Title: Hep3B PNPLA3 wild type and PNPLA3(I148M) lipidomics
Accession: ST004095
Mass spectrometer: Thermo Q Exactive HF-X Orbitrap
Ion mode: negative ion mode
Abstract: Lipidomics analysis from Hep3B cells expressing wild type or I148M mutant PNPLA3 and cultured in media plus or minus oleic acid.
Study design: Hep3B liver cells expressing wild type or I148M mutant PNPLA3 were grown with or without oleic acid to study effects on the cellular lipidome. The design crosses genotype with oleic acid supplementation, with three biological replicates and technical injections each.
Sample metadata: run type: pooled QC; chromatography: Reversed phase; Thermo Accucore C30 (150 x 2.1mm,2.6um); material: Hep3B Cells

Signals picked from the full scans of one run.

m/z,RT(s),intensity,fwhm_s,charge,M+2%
908.620,618,1.1e5,6,-,-
236.105,618,9.3e4,33,-,-
239.092,618,8.2e4,16,-,-
934.439,618,7.3e4,4,-,-
883.493,618,6.2e4,7,-,-
248.953,618,5.4e4,9,-,-
595.325,618,5.3e4,10,-,-
242.176,618,4.5e4,8,-,-
766.523,619,1.5e5,12,-,-
850.598,619,7.7e4,4,-,-
482.336,619,6.9e4,21,-,-
708.518,620,9.9e4,18,-,-
551.480,620,6.3e4,20,-,-
674.477,621,2.3e5,10,1,-
756.406,621,9.6e4,8,-,-
221.154,621,8.8e4,23,-,-
898.482,621,3.0e5,8,1,-
762.899,621,1.1e5,6,-,-
481.462,621,1.1e5,29,-,-
960.455,621,9.3e4,9,-,-
768.684,621,7.4e4,8,-,-
280.983,621,5.7e4,6,-,-
227.092,621,5.5e4,7,-,-
1526.022,622,2.4e5,5,1,65
892.465,622,2.1e5,8,1,-
763.600,622,2.0e5,24,-,-
815.507,622,1.7e5,12,1,-
816.655,622,1.5e5,13,-,-
762.119,622,1.4e5,8,-,-
694.482,622,1.2e5,9,-,-
876.496,622,1.1e5,6,-,-
1548.003,622,6.9e4,4,-,-
1029.445,622,6.7e4,7,-,-
966.470,623,1.3e5,7,-,-
688.548,623,9.2e4,7,-,-
1544.062,623,9.2e4,11,-,-
762.134,623,9.0e4,6,-,-
297.243,623,5.5e4,10,-,-
508.473,624,2.0e5,7,-,-
1094.684,624,1.8e5,12,-,-
397.368,624,1.5e5,29,-,-
701.584,625,2.3e5,22,1,-
815.652,625,2.3e5,13,-,-
735.581,625,1.9e5,20,1,-
1537.047,625,1.7e5,7,1,-
728.603,625,1.0e5,13,-,-
727.645,626,2.3e5,19,-,-
951.522,626,2.1e5,5,1,-
699.617,626,1.5e5,13,-,-
571.469,626,1.5e5,6,-,-
846.530,626,1.4e5,7,-,-
1459.151,626,1.3e5,7,-,-
241.996,626,7.2e4,10,-,-
839.614,626,6.9e4,15,-,-
1095.687,627,1.4e5,12,-,-
544.450,627,1.2e5,6,-,-
714.552,627,1.1e5,4,-,-
474.286,627,7.5e4,22,-,-
760.558,628,2.8e5,8,1,-
795.588,628,2.1e5,15,1,-
744.597,628,9.6e4,13,-,-
212.910,628,8.8e4,8,-,-
683.610,628,7.4e4,11,-,-
243.160,628,5.9e4,15,-,-
495.478,628,5.6e4,5,-,-
859.586,629,2.6e5,16,1,-
953.536,629,1.5e5,10,-,-
1458.149,629,1.3e5,8,-,-
743.634,629,6.5e4,3,-,-
220.877,629,5.4e4,7,-,-
236.930,629,4.9e4,5,-,-
711.653,630,3.2e5,15,-,-
823.624,630,1.9e5,10,1,-
727.601,630,1.7e5,20,-,-
329.033,630,1.1e5,20,-,-
971.478,630,1.1e5,6,-,-
344.979,630,7.5e4,71,-,-
248.952,630,5.7e4,5,-,-
849.566,630,2.8e5,11,-,-
909.508,630,2.5e5,11,1,-
467.447,630,1.3e5,41,-,-
856.533,630,1.1e5,12,-,-
830.593,630,9.6e4,12,-,-
239.092,630,8.6e4,7,-,-
226.978,631,2.4e5,10,-,-
294.179,631,1.0e5,21,-,-
720.496,631,9.6e4,4,-,-
904.495,631,9.1e4,8,-,-
1548.071,632,2.1e5,8,1,60
773.138,632,1.8e5,12,2,-
803.554,632,1.2e5,22,-,-
222.878,632,1.1e5,14,-,-
796.514,632,7.0e4,6,-,-
779.640,633,3.3e5,13,-,-
763.537,633,3.0e5,4,-,-
767.303,633,2.0e5,5,-,-
794.556,633,1.8e5,15,-,-
779.842,633,1.7e5,12,-,-
707.488,633,1.1e5,4,-,-
878.577,633,1.0e5,4,-,-
831.646,633,1.0e5,22,-,-
791.550,633,9.1e4,26,-,-
780.859,633,7.2e4,7,-,-
701.615,633,6.4e4,10,-,-
743.594,634,1.7e5,29,-,-
903.492,634,1.6e5,12,-,-
302.828,635,1.0e5,23,-,-
946.514,636,8.1e4,7,-,-
722.496,636,6.6e4,8,-,-
741.646,637,3.4e5,7,-,-
747.177,637,2.9e5,8,-,-
742.633,637,2.2e5,22,-,-
861.544,637,1.8e5,15,1,-
831.527,637,1.8e5,9,-,-
748.934,637,1.5e5,5,-,-
483.442,637,9.4e4,37,-,-
732.625,638,1.8e5,7,-,-
688.495,638,1.6e5,7,-,-
764.556,638,1.5e5,8,-,-
1586.104,638,8.9e4,8,-,-
409.311,638,5.1e4,11,-,-
214.477,638,2.6e5,16,-,-
737.537,638,1.5e5,12,1,-
754.577,638,1.3e5,6,-,-
1518.120,639,2.8e5,8,1,66
747.205,639,2.7e5,4,1,-
747.418,639,1.5e5,5,-,-
1511.089,639,1.0e5,5,1,-
534.488,640,2.9e5,9,1,-
945.510,640,1.3e5,11,-,-
1553.125,642,3.1e5,8,1,55
244.985,642,1.1e5,7,-,-
570.465,642,8.8e4,6,-,-
481.332,643,2.6e5,12,-,-
1027.252,643,1.3e5,12,-,-
1025.253,643,1.2e5,12,-,-
820.570,643,1.1e5,14,-,-
223.028,643,8.4e4,4,-,-
294.179,643,6.5e4,5,-,-
212.881,643,6.3e4,5,-,-
800.611,644,1.7e5,10,-,-
210.884,644,9.9e4,6,-,-
986.535,644,9.6e4,5,-,-
851.021,644,5.9e4,5,-,-
344.979,644,5.9e4,5,-,-
1656.116,645,1.3e5,5,1,-
844.595,645,1.1e5,3,-,-
212.640,645,5.6e4,3,-,-
212.645,645,5.2e4,4,-,-
815.650,646,3.3e5,11,1,-
823.548,646,1.4e5,6,-,-
297.162,646,1.4e5,13,-,-
886.506,646,8.8e4,6,-,-
454.434,646,5.8e4,7,-,-
473.282,646,3.2e5,13,-,-
1453.095,646,2.5e5,8,1,49
977.766,646,1.6e5,6,-,-
686.477,646,1.6e5,7,-,-
849.565,646,1.5e5,6,-,-
761.604,646,1.4e5,6,-,-
730.580,646,7.5e4,4,-,-
818.558,646,7.3e4,7,-,-
285.207,646,5.9e4,4,-,-
1556.086,647,2.5e5,7,1,55
455.410,647,2.0e5,9,-,-
771.518,647,2.0e5,6,-,-
433.330,647,1.8e5,4,-,-
264.934,647,1.5e5,9,-,-
944.563,647,1.3e5,13,-,-
880.486,647,1.2e5,12,-,-
329.233,647,1.2e5,9,-,-
265.148,647,9.5e4,5,-,-
722.616,648,2.9e5,8,1,-
806.536,648,2.6e5,5,1,-
781.631,648,2.5e5,14,-,-
795.518,648,1.7e5,4,-,-
206.972,648,1.2e5,7,-,-
874.557,648,1.2e5,6,-,-
411.384,648,1.1e5,32,-,-
242.176,648,1.0e5,9,-,-
545.346,648,9.8e4,6,-,-
511.473,648,9.3e4,8,-,-
495.478,648,8.1e4,9,-,-
426.403,648,7.9e4,9,-,-
797.533,649,3.3e5,8,1,-
732.497,649,3.2e5,5,-,-
473.344,649,3.2e5,4,-,-
531.349,649,3.2e5,4,-,-
475.360,649,3.1e5,6,-,-
557.229,649,3.0e5,6,-,-
311.169,649,2.8e5,9,-,-
659.466,649,2.3e5,8,-,-
485.273,649,2.1e5,5,-,-
559.227,649,2.0e5,7,-,-
511.326,649,1.9e5,4,-,-
479.351,649,1.8e5,8,-,-
474.286,649,1.7e5,10,-,-
453.431,649,1.6e5,12,-,-
504.354,649,1.4e5,6,-,-
914.576,649,1.3e5,7,-,-
